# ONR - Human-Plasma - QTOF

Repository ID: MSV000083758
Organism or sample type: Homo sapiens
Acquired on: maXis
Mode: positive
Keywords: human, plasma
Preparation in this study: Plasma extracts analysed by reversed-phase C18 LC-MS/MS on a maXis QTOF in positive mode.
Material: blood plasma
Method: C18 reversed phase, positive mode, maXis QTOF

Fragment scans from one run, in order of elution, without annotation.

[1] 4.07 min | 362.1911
#1 361.2330	91
#2 362.1989	100

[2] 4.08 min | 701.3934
#1 643.9571	3
#2 644.0104	21
#3 701.3904	100

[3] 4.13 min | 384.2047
#1 135.0031	11
#2 381.6969	8
#3 384.2034	100

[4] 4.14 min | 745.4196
#1 129.0526	3
#2 644.0259	4
#3 745.4201	100

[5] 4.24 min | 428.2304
#1 133.0873	2
#2 233.0733	3
#3 239.0626	2
#4 240.1092	2
#5 251.0821	2
#6 277.0909	2
#7 425.2188	4
#8 425.7248	5
#9 428.2306	100

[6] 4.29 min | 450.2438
#1 89.0598	2
#2 233.0709	1
#3 277.0922	2
#4 304.1914	2
#5 342.2440	2
#6 435.2120	1
#7 436.2664	2
#8 447.2330	9
#9 447.7350	3
#10 450.2439	100

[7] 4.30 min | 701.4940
#1 644.0110	14
#2 645.0173	2
#3 701.4926	100

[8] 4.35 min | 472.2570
#1 142.9352	2
#2 290.2190	3
#3 469.2479	3
#4 472.2558	100

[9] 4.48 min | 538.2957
#1 144.0757	2
#2 250.1801	2
#3 345.2384	3
#4 363.2533	5
#5 535.2952	3
#6 538.2959	100

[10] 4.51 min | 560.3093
#1 89.0588	1
#2 133.0873	3
#3 177.1109	1
#4 199.0219	1
#5 329.2125	1
#6 387.2176	3
#7 557.3000	2
#8 557.8049	1
#9 558.3016	1
#10 560.3092	100

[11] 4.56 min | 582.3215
#1 80.9468	4
#2 582.3210	100

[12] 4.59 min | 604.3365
#1 89.0606	3
#2 133.0842	4
#3 177.1114	4
#4 604.3336	100

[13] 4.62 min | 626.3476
#1 394.9718	3
#2 413.9754	2
#3 456.9999	3
#4 477.9927	2
#5 541.0052	9
#6 559.0183	4
#7 622.0330	6
#8 623.0302	100
#9 624.0319	28
#10 626.3483	32

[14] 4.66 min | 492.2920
#1 346.2499	5
#2 437.2414	5
#3 492.2975	100

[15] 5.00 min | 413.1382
#1 142.9384	100
#2 144.9369	4
#3 145.1030	4
#4 159.1182	4
#5 161.1320	3
#6 185.1345	3
#7 197.1332	5
#8 213.1641	5
#9 253.1950	13
#10 254.1981	5

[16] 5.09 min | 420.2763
#1 274.2171	64
#2 275.2195	9
#3 292.2311	5
#4 420.2758	100

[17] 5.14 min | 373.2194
#1 170.0265	5
#2 196.8945	6
#3 226.0895	6
#4 313.1972	7
#5 373.2211	100

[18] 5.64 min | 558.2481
#1 142.9385	100
#2 438.2983	40
#3 439.3030	12
#4 440.3025	5
#5 460.2872	12
#6 461.2820	4

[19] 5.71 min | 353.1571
#1 119.0833	2
#2 145.1008	3
#3 171.1184	3
#4 173.1341	3
#5 207.1336	2
#6 213.1687	2
#7 214.1678	3
#8 239.1815	3
#9 267.1172	2
#10 353.1572	100

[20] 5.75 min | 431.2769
#1 376.1454	4
#2 431.2769	100

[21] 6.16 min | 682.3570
#1 506.3253	100
#2 507.3268	34
#3 508.3254	7
#4 682.3548	55

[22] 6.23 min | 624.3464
#1 255.2108	12
#2 256.2148	3
#3 273.2218	3
#4 393.9707	3
#5 455.9878	2
#6 475.9936	2
#7 477.9894	5
#8 540.0060	13
#9 558.0165	4
#10 622.0286	100

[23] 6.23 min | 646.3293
#1 179.0677	3
#2 217.0367	3
#3 451.2850	15
#4 452.2925	3
#5 469.2941	100
#6 470.2951	30
#7 511.3025	4
#8 512.3105	3
#9 644.0107	5
#10 646.3273	10

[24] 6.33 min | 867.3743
#1 437.1543	1
#2 437.1968	7
#3 438.1960	3
#4 453.1674	100
#5 454.1687	36
#6 455.1717	11
#7 456.1751	3

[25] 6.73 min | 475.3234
#1 119.0867	4
#2 361.2306	12
#3 475.3244	100

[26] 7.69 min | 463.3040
#1 82.9449	3
#2 156.0766	4
#3 165.0915	21
#4 343.2288	10
#5 345.2373	17
#6 377.1964	3
#7 463.3038	100

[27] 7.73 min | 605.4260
#1 262.9258	3
#2 345.2399	3
#3 603.3622	3
#4 605.4227	100

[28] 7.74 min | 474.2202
#1 80.9479	11
#2 140.0368	100
#3 471.3057	8

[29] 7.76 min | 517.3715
#1 343.2234	11
#2 344.2211	6
#3 349.1846	3
#4 446.2269	6
#5 447.2776	2
#6 517.3727	100

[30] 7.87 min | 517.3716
#1 253.1088	6
#2 315.1908	5
#3 343.2234	34
#4 345.2456	5
#5 517.3726	100
